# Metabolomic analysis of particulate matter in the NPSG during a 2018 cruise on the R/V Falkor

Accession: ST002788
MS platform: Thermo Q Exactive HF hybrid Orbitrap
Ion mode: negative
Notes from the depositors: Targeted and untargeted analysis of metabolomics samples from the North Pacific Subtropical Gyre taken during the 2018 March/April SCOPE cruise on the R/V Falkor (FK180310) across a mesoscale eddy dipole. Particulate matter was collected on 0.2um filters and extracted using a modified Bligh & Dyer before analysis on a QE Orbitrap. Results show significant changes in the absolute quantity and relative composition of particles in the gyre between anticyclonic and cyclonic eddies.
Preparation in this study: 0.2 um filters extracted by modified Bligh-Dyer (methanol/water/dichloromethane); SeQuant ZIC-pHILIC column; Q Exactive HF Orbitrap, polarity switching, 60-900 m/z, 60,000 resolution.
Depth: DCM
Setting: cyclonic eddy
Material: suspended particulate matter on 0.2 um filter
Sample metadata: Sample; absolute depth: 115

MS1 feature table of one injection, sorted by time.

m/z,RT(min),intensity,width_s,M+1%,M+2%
253.884,7.84,1.1e5,8,-,-
253.093,7.86,2.1e5,12,-,-
158.844,7.86,2.0e5,49,-,-
107.024,7.86,1.7e5,13,-,-
348.870,7.86,1.6e5,15,-,-
119.034,7.86,1.5e5,33,-,-
103.039,7.86,1.3e5,46,-,-
257.103,7.86,1.1e5,27,-,-
229.144,7.86,1.0e5,8,-,-
257.734,7.87,3.9e5,12,-,-
215.781,7.87,2.2e5,15,-,-
117.055,7.87,1.0e5,21,-,-
60.957,7.89,2.2e5,10,-,-
255.736,7.89,1.9e5,7,-,-
133.040,7.90,1.2e5,10,-,-
125.899,7.90,1.0e5,22,-,-
178.815,7.92,6.4e5,20,-,-
61.005,7.92,1.4e5,23,-,-
305.125,7.93,8.6e4,7,-,-
131.035,7.95,4.6e5,5,-,-
90.009,7.95,3.5e5,5,-,-
93.008,7.95,2.4e5,13,-,-
198.078,7.95,1.5e5,5,-,-
144.056,7.95,1.2e5,16,-,-
149.046,7.95,9.6e4,10,-,-
116.024,7.95,7.8e4,5,-,-
180.812,7.96,3.1e5,16,-,-
263.740,7.96,1.8e5,13,-,-
347.172,7.96,1.2e5,9,-,-
158.008,7.96,1.1e5,5,-,-
217.072,7.96,7.9e4,20,-,-
134.894,7.98,2.4e5,36,-,-
213.784,7.98,2.2e5,16,-,-
74.961,8.00,3.8e5,4,-,-
94.956,8.00,2.7e5,11,-,-
76.958,8.00,1.4e5,7,-,-
218.896,8.00,1.1e5,15,-,-
71.013,8.00,9.2e4,7,-,-
176.817,8.01,3.9e5,16,-,-
211.786,8.01,1.4e5,15,-,-
193.072,8.01,8.7e4,7,-,-
247.119,8.01,7.7e4,7,-,-
201.858,8.03,1.8e5,15,-,-
227.368,8.03,1.7e5,32,-,-
60.869,8.04,4.4e5,4,-,-
219.790,8.04,2.6e5,20,-,-
74.024,8.04,1.2e5,18,-,-
114.019,8.04,1.0e5,26,-,-
177.869,8.04,9.9e4,14,-,-
121.040,8.04,8.4e4,8,-,-
152.947,8.04,7.4e4,14,-,-
112.922,8.06,3.7e5,8,-,-
61.017,8.06,2.0e5,6,-,-
273.098,8.06,1.1e5,20,-,-
227.092,8.06,1.0e5,11,-,-
315.146,8.06,8.9e4,15,-,-
219.124,8.06,8.1e4,14,-,-
155.071,8.07,1.3e5,16,-,-
61.009,8.07,1.0e5,34,-,-
65.997,8.09,1.6e5,10,-,-
291.145,8.09,1.6e5,26,-,-
265.738,8.09,1.3e5,16,-,-
150.950,8.09,1.2e5,25,-,-
60.974,8.09,1.1e5,10,-,-
158.007,8.09,9.6e4,7,-,-
137.035,8.09,8.2e4,5,-,-
117.018,8.09,7.9e4,17,-,-
156.873,8.10,1.4e5,28,-,-
137.940,8.10,1.2e5,13,-,-
374.869,8.12,1.9e5,18,-,-
159.905,8.12,1.2e5,42,-,-
348.870,8.12,1.1e5,18,-,-
275.114,8.12,1.0e5,19,-,-
232.830,8.12,8.9e4,6,-,-
157.086,8.12,7.5e4,7,-,-
110.933,8.13,1.1e5,33,-,-
271.119,8.13,9.1e4,16,-,-
347.172,8.13,9.1e4,28,-,-
230.904,8.13,7.9e4,17,-,-
169.833,8.15,3.8e5,29,-,-
167.836,8.15,3.0e5,23,-,-
171.831,8.15,2.0e5,24,-,-
154.875,8.15,1.4e5,6,-,-
138.859,8.15,9.7e4,7,-,-
134.960,8.15,8.4e4,6,-,-
376.867,8.16,2.1e5,18,-,-
180.831,8.16,8.3e4,10,-,-
60.870,8.18,3.4e5,11,-,-
286.912,8.18,2.5e5,25,-,-
358.856,8.18,1.6e5,24,-,-
178.833,8.19,4.9e5,19,-,-
210.931,8.19,3.3e5,24,-,-
356.858,8.19,1.4e5,27,-,-
170.833,8.19,9.4e4,26,-,-
375.869,8.19,8.4e4,9,-,-
136.891,8.19,7.5e4,24,-,-
136.877,8.21,2.7e5,43,-,-
232.925,8.21,2.1e5,39,-,-
314.710,8.21,1.2e5,7,-,-
60.967,8.22,5.3e5,7,-,-
138.874,8.22,3.5e5,42,-,-
131.035,8.22,2.6e5,5,-,-
198.078,8.22,1.2e5,15,-,-
95.024,8.22,1.2e5,19,-,-
268.762,8.22,1.2e5,17,-,-
209.934,8.22,9.4e4,18,-,-
138.066,8.22,8.9e4,6,-,-
154.947,8.22,8.3e4,13,-,-
92.024,8.24,3.6e5,5,-,-
65.013,8.24,3.3e5,8,-,-
122.035,8.24,2.6e5,7,-,-
148.051,8.24,2.6e5,6,-,-
150.066,8.24,2.0e5,5,-,-
66.009,8.24,1.5e5,10,-,-
125.035,8.24,1.1e5,14,-,-
162.067,8.24,1.0e5,10,-,-
100.039,8.24,9.5e4,4,-,-
99.019,8.24,9.1e4,12,-,-
144.056,8.24,9.1e4,9,-,-
146.072,8.24,9.0e4,12,-,-
111.019,8.24,9.0e4,11,-,-
185.154,8.25,8.9e4,23,-,-
94.956,8.27,4.1e5,53,-,-
61.017,8.27,3.8e5,9,-,-
270.759,8.27,1.4e5,15,-,-
140.872,8.27,1.2e5,37,-,-
226.809,8.29,1.8e5,21,-,-
172.957,8.29,1.1e5,27,-,-
152.947,8.29,9.0e4,6,-,-
136.862,8.30,3.3e5,56,-,-
336.899,8.30,1.7e5,25,-,-
329.923,8.30,1.7e5,33,-,-
61.027,8.30,1.6e5,23,-,-
288.909,8.30,1.5e5,16,-,-
101.023,8.30,1.3e5,22,-,-
208.843,8.30,9.5e4,24,-,-
189.040,8.30,9.3e4,33,-,-
212.940,8.30,8.9e4,8,-,-
214.937,8.30,7.4e4,7,-,-
312.909,8.32,6.1e5,29,29,-
188.879,8.32,1.8e5,40,-,-
96.008,8.33,9.1e4,27,-,-
258.921,8.35,3.8e5,39,-,-
224.812,8.35,1.7e5,25,-,-
222.815,8.35,1.2e5,19,-,-
190.877,8.35,1.0e5,35,-,-
259.921,8.35,9.3e4,20,-,-
95.957,8.35,8.4e4,18,-,-
188.819,8.35,8.2e4,24,-,-
60.983,8.36,5.5e5,5,-,-
314.906,8.38,3.6e5,27,14,-
162.067,8.38,9.5e4,23,-,-
157.086,8.38,7.5e4,24,-,-
127.075,8.39,8.3e4,31,-,-
158.008,8.39,7.3e4,13,-,-
276.932,8.41,1.5e5,21,-,-
214.859,8.41,1.0e5,38,-,-
330.919,8.43,5.2e5,32,29,-
311.912,8.43,1.7e5,30,-,-
93.960,8.43,1.5e5,46,-,-
155.071,8.43,8.5e4,18,-,-
60.983,8.44,5.0e5,5,-,-
61.002,8.44,1.8e5,5,-,-
160.051,8.44,8.3e4,40,-,-
187.097,8.46,1.9e5,37,-,-
257.925,8.46,1.0e5,29,-,-
61.027,8.46,9.7e4,21,-,-
190.816,8.47,1.1e5,27,-,-
61.004,8.47,9.5e4,7,-,-
108.936,8.49,2.2e5,57,-,-
114.935,8.49,1.9e5,41,-,-
206.846,8.49,1.2e5,52,-,-
204.849,8.49,8.5e4,39,-,-
60.967,8.50,3.9e5,5,-,-
61.017,8.50,3.2e5,5,-,-
252.942,8.50,2.1e5,42,-,-
168.916,8.50,1.8e5,40,-,-
186.882,8.50,1.5e5,35,-,-
99.019,8.50,9.5e4,17,-,-
212.862,8.50,9.0e4,20,-,-
332.916,8.52,2.3e5,34,-,-
199.805,8.53,5.9e5,4,-,-
198.954,8.53,4.9e5,48,-,-
160.841,8.53,4.7e5,5,-,-
170.913,8.53,1.5e5,43,-,-
66.009,8.53,1.2e5,6,-,-
60.983,8.55,3.9e5,14,-,-
92.024,8.55,2.9e5,4,-,-
60.870,8.55,2.0e5,13,-,-
172.062,8.55,1.1e5,17,-,-
108.019,8.55,9.9e4,18,-,-
149.046,8.55,8.4e4,14,-,-
172.028,8.55,8.4e4,15,-,-
246.057,8.56,1.6e5,59,-,-
307.140,8.56,9.3e4,43,-,-
191.056,8.56,7.5e4,26,-,-
257.940,8.58,1.1e5,4,-,-
197.958,8.60,1.4e5,44,-,-
289.070,8.61,1.8e5,20,-,-
198.078,8.63,8.7e4,18,-,-
181.071,8.64,1.1e5,14,-,-
217.048,8.66,4.0e5,16,-,-
131.035,8.67,3.0e5,6,-,-
219.045,8.67,1.4e5,17,-,-
119.024,8.67,1.0e5,17,-,-
184.062,8.67,9.4e4,8,-,-
146.035,8.67,8.4e4,31,-,-
133.040,8.67,7.9e4,13,-,-
69.008,8.67,7.8e4,25,-,-
60.967,8.72,3.3e5,6,-,-
61.001,8.72,2.4e5,11,-,-
61.017,8.72,1.4e5,9,-,-
111.926,8.73,3.7e5,27,-,-
128.900,8.75,4.0e5,45,-,-
254.939,8.79,8.4e4,28,-,-
89.969,8.81,4.0e5,12,-,-
150.886,8.81,2.3e5,6,-,-
131.035,8.86,3.8e5,5,-,-
65.013,8.86,2.8e5,7,-,-
133.051,8.86,2.2e5,4,-,-
136.051,8.86,1.9e5,12,-,-
90.009,8.86,1.8e5,4,-,-
93.008,8.86,1.8e5,6,-,-
147.067,8.86,1.6e5,4,-,-
66.009,8.86,1.6e5,15,-,-
198.078,8.86,1.1e5,6,-,-
116.024,8.86,1.0e5,30,-,-
149.046,8.86,1.0e5,7,-,-
89.013,8.86,9.5e4,5,-,-
96.008,8.86,7.6e4,14,-,-
194.804,8.92,1.5e5,28,-,-
197.808,8.92,1.1e5,4,-,-
60.983,8.93,1.7e5,12,-,-
113.923,8.95,2.7e5,58,-,-
196.801,8.96,9.1e4,51,-,-
125.945,8.99,3.2e5,13,-,-
131.035,9.02,1.2e5,6,-,-
154.017,9.08,1.2e5,19,-,-
136.880,9.08,1.1e5,65,-,-
621.999,9.12,1.4e5,14,-,-
598.494,9.13,1.4e5,14,-,-
596.497,9.13,1.3e5,24,-,-
112.998,9.13,1.3e5,70,-,-
839.005,9.13,1.0e5,21,-,-
836.010,9.15,1.8e5,12,-,-
694.003,9.15,1.0e5,26,-,-
696.665,9.15,9.5e4,9,-,-
488.493,9.18,1.4e5,13,-,-
353.988,9.18,1.2e5,16,-,-
785.004,9.18,1.1e5,12,60,-
435.490,9.18,1.1e5,23,-,-
836.675,9.18,9.8e4,17,128,-
623.997,9.19,1.5e5,14,-,-
597.495,9.19,1.4e5,22,-,-
696.001,9.19,1.2e5,11,-,-
332.479,9.19,1.1e5,19,-,-
516.992,9.19,1.0e5,9,-,-
839.338,9.19,9.7e4,6,-,-
541.496,9.19,8.7e4,9,-,-
599.492,9.19,8.1e4,12,-,-
835.012,9.19,7.8e4,12,88,-
301.983,9.21,5.7e5,28,-,-
125.945,9.21,5.3e5,26,-,-
303.980,9.21,4.4e5,29,-,-
330.482,9.21,3.8e5,22,-,-
246.982,9.21,3.6e5,28,-,-
106.922,9.21,3.2e5,34,-,-
123.901,9.21,2.8e5,35,-,-
331.480,9.21,2.4e5,24,-,-
299.986,9.21,2.4e5,30,-,-
460.993,9.21,2.3e5,27,-,-
357.982,9.21,1.9e5,16,-,-
383.485,9.21,1.8e5,13,-,-
127.942,9.21,1.8e5,33,-,-
515.993,9.21,1.5e5,21,-,-
358.980,9.21,1.5e5,27,-,-
200.931,9.21,1.4e5,5,-,-
622.998,9.21,1.4e5,13,-,-
517.990,9.21,1.3e5,12,40,43
411.984,9.21,1.3e5,29,-,-
252.974,9.21,1.2e5,29,-,-
491.489,9.21,1.2e5,11,-,-
543.493,9.21,1.1e5,9,-,-
695.334,9.21,1.1e5,14,-,-
125.899,9.21,1.1e5,7,-,-
625.994,9.21,1.0e5,13,-,-
198.934,9.21,1.0e5,4,-,-
498.326,9.21,1.0e5,14,-,-
783.006,9.21,9.8e4,10,61,-
498.991,9.21,9.2e4,13,-,-
437.487,9.21,9.1e4,21,-,-
594.500,9.21,8.4e4,11,-,-
513.996,9.21,8.2e4,14,-,-
202.928,9.21,8.0e4,5,-,-
385.482,9.21,7.9e4,9,-,-
108.901,9.21,7.5e4,4,-,-
492.487,9.21,7.5e4,29,-,-
542.495,9.21,7.5e4,18,-,-
123.948,9.22,5.4e5,32,-,-
462.990,9.22,3.9e5,23,42,67
356.983,9.22,3.7e5,24,-,-
108.919,9.22,3.7e5,26,-,-
328.485,9.22,3.6e5,23,-,-
250.977,9.22,3.5e5,29,-,-
354.986,9.22,3.4e5,27,-,-
355.985,9.22,3.0e5,22,-,-
199.970,9.22,2.5e5,30,-,-
91.966,9.22,2.5e5,28,-,-
838.007,9.22,2.2e5,15,-,-
461.991,9.22,1.9e5,13,-,-
305.977,9.22,1.8e5,27,-,-
407.990,9.22,1.8e5,22,-,-
489.491,9.22,1.5e5,21,-,-
490.490,9.22,1.4e5,23,-,-
624.996,9.22,1.4e5,21,-,-
382.486,9.22,1.4e5,25,-,-
408.988,9.22,1.3e5,7,-,-
110.916,9.22,1.3e5,29,-,-
595.498,9.22,1.2e5,14,-,-
436.488,9.22,1.2e5,23,-,-
694.668,9.22,1.2e5,19,-,-
410.985,9.22,1.1e5,19,-,-
381.488,9.22,1.1e5,21,-,-
499.657,9.22,9.4e4,28,-,-
302.981,9.22,8.8e4,19,-,-
329.483,9.24,4.6e5,28,-,-
409.987,9.24,2.2e5,22,-,-
327.486,9.24,2.1e5,24,-,-
384.483,9.27,1.1e5,22,-,-
146.966,9.27,9.7e4,31,-,-
838.673,9.27,8.7e4,20,-,-
176.952,9.28,9.5e4,30,-,-
210.931,9.31,1.6e5,5,-,-
125.899,9.33,9.3e4,24,-,-
88.003,9.33,7.5e4,47,-,-
840.004,9.35,1.1e5,8,-,-
112.985,9.36,2.5e5,61,-,-
178.949,9.38,1.2e5,36,-,-
466.984,9.38,1.1e5,23,-,-
163.062,9.41,9.8e4,7,-,-
130.040,9.41,9.5e4,6,-,-
63.991,9.42,1.0e5,33,-,-
78.918,9.45,6.8e5,9,-,-
148.863,9.45,5.2e5,46,-,-
136.880,9.45,1.8e5,17,-,-
135.883,9.45,1.5e5,25,-,-
150.860,9.51,7.4e4,38,-,-
116.917,9.53,9.0e4,15,-,-
60.983,9.54,2.7e5,10,-,-
202.860,9.54,9.9e4,6,-,-
240.790,9.54,9.3e4,6,-,-
292.073,9.54,8.4e4,8,-,-
186.882,9.56,3.5e5,9,-,-
284.768,9.56,1.1e5,4,-,-
216.856,9.56,9.5e4,8,-,-
69.008,9.56,8.6e4,6,-,-
222.815,9.58,6.3e5,4,-,-
168.916,9.58,4.7e5,9,21,71
228.806,9.58,4.1e5,4,20,24
188.879,9.58,4.0e5,7,21,49
206.846,9.58,4.0e5,8,25,68
312.909,9.58,3.1e5,6,30,43
204.848,9.58,2.4e5,7,-,-
214.859,9.58,2.4e5,6,-,-
159.905,9.58,1.8e5,13,-,-
212.862,9.58,1.6e5,8,-,-
186.891,9.58,1.3e5,8,-,-
172.910,9.58,1.3e5,9,-,-
187.883,9.58,9.6e4,6,-,-
242.080,9.58,8.1e4,10,-,-
210.840,9.58,7.7e4,6,-,-
138.920,9.58,7.7e4,6,-,-
68.013,9.59,8.2e4,6,-,-
66.009,9.59,7.3e4,6,-,-
208.934,9.61,2.4e5,13,-,-
184.894,9.61,1.7e5,9,-,-
74.961,9.61,1.3e5,11,-,-
98.973,9.61,1.1e5,12,-,-
171.914,9.61,8.9e4,8,-,-
147.067,9.61,7.9e4,6,-,-
108.936,9.62,5.2e5,10,-,-
152.947,9.62,2.9e5,6,-,-
110.933,9.62,2.1e5,9,-,-
168.925,9.62,1.3e5,5,-,-
210.931,9.62,1.2e5,11,-,-
257.939,9.62,1.1e5,23,-,-
96.953,9.62,8.9e4,7,-,-
136.862,9.64,4.3e5,8,-,-
150.950,9.64,4.2e5,12,-,-
169.833,9.64,3.3e5,6,-,-
167.836,9.64,2.4e5,6,-,-
171.831,9.64,2.2e5,5,-,-
168.836,9.64,2.1e5,6,-,-
172.830,9.64,1.3e5,7,-,-
208.941,9.64,9.6e4,11,-,-
170.833,9.65,3.0e5,6,-,-
166.927,9.65,2.2e5,7,-,-
151.950,9.65,1.2e5,10,-,-
271.119,9.65,9.2e4,8,-,-
140.918,9.65,8.1e4,13,-,-
